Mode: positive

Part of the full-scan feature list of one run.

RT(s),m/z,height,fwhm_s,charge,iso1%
3,231.910,4.4e3,16,-,-
4,263.928,2.9e3,2,-,-
4,126.993,2.6e3,2,-,-
4,258.982,2.6e3,5,-,-
5,216.086,3.0e3,3,-,-
5,167.550,2.3e3,16,-,-
5,237.077,3.2e3,3,-,-
5,263.932,2.7e3,2,-,-
7,241.999,2.9e3,10,-,-
7,260.928,2.1e3,4,-,-
9,308.960,4.0e3,8,-,-
10,230.893,3.5e3,3,-,-
10,236.992,2.8e3,4,-,-
10,258.979,2.6e3,3,-,-
12,271.920,3.9e3,5,-,-
12,177.954,3.6e3,8,-,-
12,158.965,5.7e3,2,-,-
13,184.004,4.0e3,17,-,-
13,263.932,3.0e3,6,-,-
13,260.928,2.1e3,2,-,-
14,126.989,3.1e3,13,-,-
15,158.962,6.3e3,9,-,-
15,255.003,4.7e3,5,-,-
15,259.981,2.2e3,4,-,-
15,259.977,2.1e3,3,-,-
16,98.962,5.3e3,2,-,-
16,100.956,2.6e3,2,-,-
16,303.114,1.1e4,2,1,21
16,322.141,1.1e4,2,-,-
16,261.140,8.9e3,2,-,-
16,299.116,7.0e3,1,-,-
16,230.889,4.4e3,9,-,-
16,324.139,4.1e3,1,1,14
16,357.079,3.6e3,4,-,-
16,278.939,2.1e3,3,-,-
16,267.146,1.3e4,2,1,10
17,255.000,4.5e3,3,-,-
17,263.932,2.8e3,2,-,-
18,293.121,4.9e3,3,-,-
18,215.225,4.6e3,2,-,-
18,171.102,3.9e3,2,-,-
18,369.685,3.8e3,2,2,46
18,317.018,2.1e3,3,-,-
18,225.991,6.0e3,2,-,-
18,186.037,6.0e3,2,-,-
18,216.953,5.8e3,2,-,-
18,126.998,3.9e3,2,-,-
18,177.571,3.3e3,2,-,-
18,240.968,2.9e3,3,-,-
18,247.955,2.6e3,8,-,-
18,178.122,2.1e3,1,-,-
18,239.969,1.4e4,2,-,-
18,82.014,1.2e4,2,-,-
18,198.942,1.2e4,2,1,18
18,262.010,9.9e3,2,-,-
18,199.614,9.5e3,2,-,-
18,124.040,7.9e3,2,-,-
18,100.548,7.8e3,2,-,-
18,275.987,7.4e3,3,-,-
18,95.060,6.6e3,1,-,-
18,125.038,6.5e3,2,-,-
18,341.104,5.0e3,2,-,-
18,126.102,4.3e3,2,-,-
18,323.093,4.2e3,2,-,-
18,168.566,3.5e3,2,-,-
18,168.026,3.3e3,2,-,-
18,318.031,3.2e3,2,-,-
18,164.067,2.9e3,1,-,-
18,109.553,2.2e3,2,-,-
18,73.532,2.2e3,2,-,-
19,299.045,1.1e4,1,-,-
19,342.102,5.2e3,1,-,-
19,109.076,4.7e3,2,-,-
19,298.189,2.3e3,1,-,-
19,398.215,2.1e3,2,-,-
19,231.067,1.0e4,1,-,-
19,262.143,3.1e3,2,-,-
19,266.932,3.0e3,2,-,-
19,525.000,1.3e4,1,-,-
19,424.898,1.2e4,1,-,-
19,540.976,1.1e4,1,-,-
19,321.037,1.0e4,1,-,-
19,420.973,7.8e3,1,-,-
19,472.987,6.6e3,1,-,-
19,220.938,6.5e3,1,-,-
19,592.985,5.8e3,1,-,-
19,579.104,5.7e3,1,-,-
19,337.012,5.4e3,1,-,-
19,408.925,3.8e3,2,-,-
20,630.957,1.3e4,2,-,-
20,440.875,1.2e4,1,-,-
20,682.971,1.1e4,1,-,-
20,599.010,8.7e3,1,-,-
20,698.945,8.3e3,1,-,-
20,750.962,7.9e3,1,-,-
20,766.931,7.7e3,1,-,-
20,508.862,7.2e3,1,-,-
20,189.160,7.0e3,2,-,-
20,456.850,6.5e3,2,-,-
20,818.948,6.4e3,1,-,-
